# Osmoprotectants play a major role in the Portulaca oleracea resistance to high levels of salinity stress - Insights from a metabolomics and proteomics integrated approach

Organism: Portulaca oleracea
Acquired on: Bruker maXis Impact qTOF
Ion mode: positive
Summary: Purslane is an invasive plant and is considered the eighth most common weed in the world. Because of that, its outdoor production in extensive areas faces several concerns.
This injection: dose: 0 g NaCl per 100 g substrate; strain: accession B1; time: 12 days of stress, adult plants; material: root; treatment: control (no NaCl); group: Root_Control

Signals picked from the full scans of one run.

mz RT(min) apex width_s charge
797.9 8.44 8.7e2 9 -
758.2 8.44 8.4e2 16 -
739.5 8.45 1.0e3 34 -
354.3 8.45 8.2e2 3 -
362.9 8.46 1.4e3 5 -
868.1 8.46 9.9e2 11 -
397.3 8.46 8.3e2 30 -
327.2 8.47 1.6e3 4 -
681.5 8.47 1.1e3 70 -
983.7 8.47 9.3e2 31 -
894.3 8.47 9.3e2 3 -
468.4 8.47 9.0e2 14 -
285.0 8.48 1.6e3 6 -
739.2 8.48 9.0e2 20 -
315.2 8.48 9.0e2 26 -
758.5 8.48 8.4e2 7 -
307.2 8.49 2.6e3 5 -
700.8 8.50 9.8e2 34 -
509.8 8.51 8.7e2 14 -
855.6 8.51 8.6e2 10 -
483.3 8.52 8.4e2 2 -
430.9 8.53 9.3e2 5 -
378.9 8.55 1.3e3 49 -
362.9 8.56 1.4e3 4 -
923.0 8.56 1.3e3 26 -
751.5 8.56 9.9e2 11 -
664.5 8.57 8.7e2 10 -
856.0 8.57 8.3e2 8 -
720.2 8.58 1.1e3 15 -
874.8 8.58 9.0e2 13 -
360.3 8.58 8.8e2 4 -
293.2 8.60 1.5e3 29 -
301.1 8.61 1.7e3 7 -
836.3 8.61 1.0e3 16 -
868.1 8.63 8.5e2 9 -
839.1 8.63 8.4e2 12 -
486.3 8.63 9.4e2 24 -
809.6 8.64 8.4e2 25 -
353.3 8.64 8.4e2 10 -
489.8 8.65 1.7e3 3 -
471.8 8.65 1.6e3 6 -
897.1 8.65 9.0e2 14 -
836.6 8.66 9.4e2 3 -
914.0 8.66 8.5e2 2 -
913.7 8.66 8.4e2 18 -
758.5 8.67 1.1e3 16 -
867.6 8.67 1.1e3 21 -
297.2 8.67 1.0e3 16 -
327.2 8.68 1.5e3 6 -
367.1 8.68 8.4e2 20 -
762.5 8.68 9.8e2 7 -
362.9 8.70 1.5e3 4 -
473.8 8.70 9.8e2 16 -
301.1 8.71 1.8e3 8 -
308.2 8.71 1.1e3 10 -
664.5 8.71 8.3e2 4 -
855.6 8.73 9.0e2 8 -
313.2 8.74 8.9e2 7 -
388.2 8.75 9.3e2 28 -
362.9 8.76 1.3e3 4 -
523.9 8.76 9.7e2 20 -
875.6 8.76 8.6e2 4 -
739.2 8.76 8.4e2 5 -
285.0 8.77 2.0e3 51 -
461.4 8.77 1.1e3 47 -
327.2 8.79 1.4e3 5 -
306.9 8.79 9.1e2 42 -
397.3 8.79 8.8e2 8 -
810.1 8.80 8.6e2 4 -
307.2 8.81 2.0e3 4 -
354.3 8.81 9.8e2 26 -
301.1 8.82 1.4e3 5 -
913.7 8.83 8.6e2 6 -
362.9 8.83 1.3e3 3 -
339.3 8.83 1.1e3 48 -
896.6 8.83 9.1e2 15 -
430.9 8.83 8.2e2 2 -
855.6 8.84 9.0e2 17 -
482.4 8.85 9.6e2 18 -
406.3 8.85 8.8e2 9 -
307.2 8.86 2.2e3 3 -
362.9 8.86 1.3e3 2 -
526.4 8.87 8.4e2 3 -
642.5 8.87 8.4e2 7 -
340.3 8.88 8.2e2 2 -
362.9 8.89 1.1e3 7 -
720.2 8.89 1.1e3 22 -
307.2 8.90 2.5e3 13 -
762.6 8.90 1.4e3 20 -
471.8 8.91 1.4e3 14 -
323.1 8.92 2.6e3 9 -
1522.0 8.92 9.4e2 8 -
297.9 8.93 8.7e2 11 -
430.9 8.93 1.1e3 10 -
925.7 8.95 9.7e2 35 -
777.9 8.95 9.4e2 9 -
780.6 8.95 8.8e2 19 -
664.5 8.96 9.3e2 22 -
839.1 8.97 1.0e3 14 -
353.3 8.97 1.0e3 37 -
816.9 8.97 8.2e2 11 -
778.2 8.97 1.3e3 19 -
523.8 8.97 8.3e2 6 -
354.3 8.99 1.3e3 26 -
642.8 8.99 9.0e2 4 -
431.2 8.99 8.2e2 14 -
954.7 9.00 8.6e2 9 -
836.3 9.02 1.0e3 21 -
315.2 9.02 1.0e3 13 -
522.6 9.02 8.7e2 4 -
1042.2 9.02 8.5e2 14 -
952.7 9.02 8.5e2 5 -
362.9 9.03 1.4e3 10 -
797.6 9.03 1.1e3 56 -
430.9 9.03 9.9e2 13 -
295.0 9.04 2.6e3 5 -
523.9 9.04 1.1e3 41 -
838.6 9.04 1.0e3 41 -
473.8 9.04 9.4e2 20 -
816.9 9.05 1.1e3 47 -
719.8 9.05 9.1e2 14 -
894.3 9.07 8.3e2 6 -
362.9 9.07 1.5e3 5 -
397.3 9.07 9.4e2 21 -
308.2 9.07 8.9e2 4 -
810.1 9.07 8.5e2 9 -
700.8 9.08 1.1e3 22 -
301.1 9.09 1.9e3 20 -
983.7 9.09 9.2e2 13 -
984.2 9.10 1.0e3 21 -
696.7 9.11 8.4e2 5 -
875.3 9.12 8.8e2 6 -
461.4 9.13 9.6e2 18 -
719.9 9.13 8.2e2 6 -
307.2 9.14 2.2e3 3 -
438.4 9.14 9.7e2 37 -
875.0 9.16 8.8e2 19 -
549.4 9.16 8.4e2 15 -
300.9 9.17 1.7e3 17 -
377.3 9.17 9.1e2 10 -
913.7 9.17 8.2e2 6 -
307.2 9.18 2.1e3 2 -
301.1 9.18 1.3e3 3 -
780.6 9.18 1.0e3 8 -
797.9 9.18 1.0e3 10 -
954.7 9.18 8.6e2 7 -
468.4 9.19 8.6e2 5 -
433.3 9.21 9.3e2 3 -
925.7 9.21 9.3e2 12 -
526.4 9.22 8.4e2 4 -
327.2 9.22 1.5e3 3 -
306.9 9.22 9.5e2 25 -
495.8 9.22 8.2e2 4 -
696.7 9.24 8.3e2 3 -
327.1 9.25 1.5e3 12 -
923.0 9.25 1.1e3 36 -
777.9 9.27 1.0e3 18 -
471.8 9.27 9.9e2 6 -
896.6 9.27 9.2e2 14 -
868.1 9.28 9.4e2 35 -
483.3 9.28 9.3e2 8 -
739.5 9.29 9.2e2 30 -
952.4 9.29 8.7e2 11 -
817.3 9.29 8.4e2 6 -
700.5 9.29 8.3e2 17 -
362.9 9.31 1.3e3 10 -
315.2 9.31 9.4e2 22 -
739.2 9.32 1.0e3 4 -
758.9 9.32 1.2e3 39 -
778.2 9.32 1.0e3 18 -
486.3 9.32 9.7e2 42 -
983.7 9.32 8.8e2 8 -
339.3 9.33 1.3e3 22 -
955.2 9.33 8.3e2 6 -
473.8 9.34 1.1e3 23 -
670.6 9.35 1.7e3 14 -
362.9 9.35 1.2e3 3 -
780.6 9.35 1.1e3 18 -
431.2 9.35 9.2e2 19 -
654.4 9.35 8.3e2 10 -
297.2 9.36 9.2e2 14 -
691.5 9.37 1.0e3 11 -
360.3 9.37 8.7e2 13 -
468.4 9.37 8.6e2 5 -
367.1 9.37 8.2e2 6 -
388.2 9.37 8.6e2 23 -
855.3 9.37 8.4e2 4 -
359.3 9.37 8.3e2 14 -
362.9 9.38 1.4e3 10 -
430.9 9.38 9.9e2 12 -
762.6 9.38 8.4e2 9 -
372.9 9.38 8.2e2 4 -
664.5 9.39 9.4e2 19 -
875.0 9.39 8.5e2 9 -
751.5 9.40 1.3e3 4 -
797.6 9.40 1.1e3 17 -
867.6 9.41 9.4e2 17 -
896.6 9.41 8.8e2 25 -
653.6 9.41 8.6e2 14 -
894.3 9.41 8.5e2 11 -
